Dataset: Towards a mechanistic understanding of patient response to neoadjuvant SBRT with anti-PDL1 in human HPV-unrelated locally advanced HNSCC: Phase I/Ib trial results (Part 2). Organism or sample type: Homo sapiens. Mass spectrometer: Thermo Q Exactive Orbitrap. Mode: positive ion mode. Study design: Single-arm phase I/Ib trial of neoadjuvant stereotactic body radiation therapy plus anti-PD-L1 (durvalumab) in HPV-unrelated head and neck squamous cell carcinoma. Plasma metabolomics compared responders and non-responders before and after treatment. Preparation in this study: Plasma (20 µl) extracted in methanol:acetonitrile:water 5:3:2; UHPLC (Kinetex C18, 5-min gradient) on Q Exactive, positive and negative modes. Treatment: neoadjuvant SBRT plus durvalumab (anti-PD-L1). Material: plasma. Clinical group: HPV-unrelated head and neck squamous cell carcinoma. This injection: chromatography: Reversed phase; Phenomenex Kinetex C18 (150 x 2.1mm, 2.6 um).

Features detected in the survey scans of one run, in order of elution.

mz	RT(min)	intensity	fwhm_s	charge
280.162	1.82	5.6e4	5	-
386.216	1.82	1.5e5	1	-
116.524	1.82	9.3e4	5	-
177.102	1.82	7.8e4	2	-
133.033	1.82	6.4e4	7	-
119.014	1.82	6.4e4	2	-
165.031	1.82	5.9e4	5	-
155.106	1.82	5.9e4	3	-
104.070	1.82	5.3e4	2	-
293.146	1.83	1.4e5	1	-
464.191	1.83	1.3e5	2	-
165.983	1.83	7.0e4	6	-
137.060	1.83	8.5e4	3	-
119.089	1.83	5.9e4	6	-
383.982	1.83	4.2e4	1	-
312.016	1.84	2.9e5	2	-
424.079	1.84	2.9e5	2	-
241.035	1.84	2.8e5	1	-
175.028	1.84	2.8e5	2	-
261.548	1.84	2.7e5	1	-
481.063	1.84	2.7e5	1	-
482.061	1.84	2.4e5	1	-
351.048	1.84	2.1e5	2	-
112.519	1.84	1.9e5	2	-
307.998	1.84	1.8e5	2	-
302.232	1.84	1.6e5	2	-
251.185	1.84	1.5e5	2	-
156.013	1.84	1.5e5	2	-
560.306	1.84	1.5e5	2	-
123.044	1.84	1.3e5	2	-
200.070	1.84	1.3e5	3	-
356.027	1.84	1.3e5	2	-
88.112	1.84	1.2e5	10	-
479.063	1.84	1.1e5	1	-
95.049	1.84	1.1e5	1	-
315.000	1.84	1.1e5	2	-
174.529	1.84	1.1e5	2	-
219.084	1.84	1.1e5	2	-
251.031	1.84	1.1e5	1	-
304.971	1.84	1.0e5	1	-
344.014	1.84	1.0e5	6	-
264.016	1.84	9.9e4	2	-
85.078	1.84	9.7e4	2	-
269.042	1.84	9.3e4	3	-
353.043	1.84	8.6e4	1	-
206.081	1.84	8.0e4	1	-
558.077	1.84	7.6e4	1	-
227.175	1.84	7.5e4	2	-
190.979	1.84	7.3e4	4	-
178.024	1.84	6.3e4	1	-
207.174	1.84	6.1e4	3	-
123.055	1.84	5.0e4	6	-
217.179	1.84	4.9e4	2	-
378.040	1.84	4.8e4	6	-
85.087	1.84	4.3e4	3	-
121.065	1.85	2.3e5	3	-
118.065	1.85	2.0e5	3	-
338.232	1.85	1.6e5	2	-
202.216	1.85	1.5e5	1	-
81.070	1.85	1.4e5	2	-
546.354	1.85	1.2e5	4	-
150.128	1.85	1.2e5	8	-
98.961	1.85	1.1e5	6	-
380.255	1.85	1.1e5	5	-
198.149	1.85	1.0e5	2	-
152.995	1.85	9.5e4	6	-
127.112	1.85	8.5e4	5	-
116.070	1.85	7.8e4	7	-
135.117	1.85	7.7e4	4	-
350.015	1.85	6.8e4	6	-
95.085	1.85	6.4e4	2	-
122.096	1.85	6.4e4	5	-
391.284	1.85	5.6e4	3	-
89.008	1.85	5.5e4	2	-
142.984	1.85	4.3e4	5	-
294.062	1.85	3.3e5	1	-
158.976	1.85	3.2e5	2	-
129.070	1.85	3.0e5	1	-
196.017	1.85	2.4e5	7	-
110.522	1.85	1.9e5	8	-
91.504	1.85	1.9e5	7	-
160.973	1.85	1.8e5	1	-
219.174	1.85	1.5e5	1	-
200.003	1.85	1.3e5	2	-
215.128	1.85	1.3e5	2	-
482.324	1.85	1.2e5	8	-
140.991	1.85	1.2e5	6	-
546.254	1.85	1.0e5	1	-
114.016	1.85	1.0e5	7	-
202.000	1.85	9.2e4	1	-
187.096	1.85	8.2e4	6	-
177.952	1.85	8.1e4	7	-
103.050	1.85	7.6e4	7	-
145.122	1.85	7.2e4	4	-
229.143	1.85	7.1e4	2	-
91.054	1.85	6.2e4	3	-
269.136	1.85	5.7e4	1	-
142.987	1.85	5.5e4	4	-
224.988	1.85	5.5e4	4	-
227.127	1.85	5.4e4	2	-
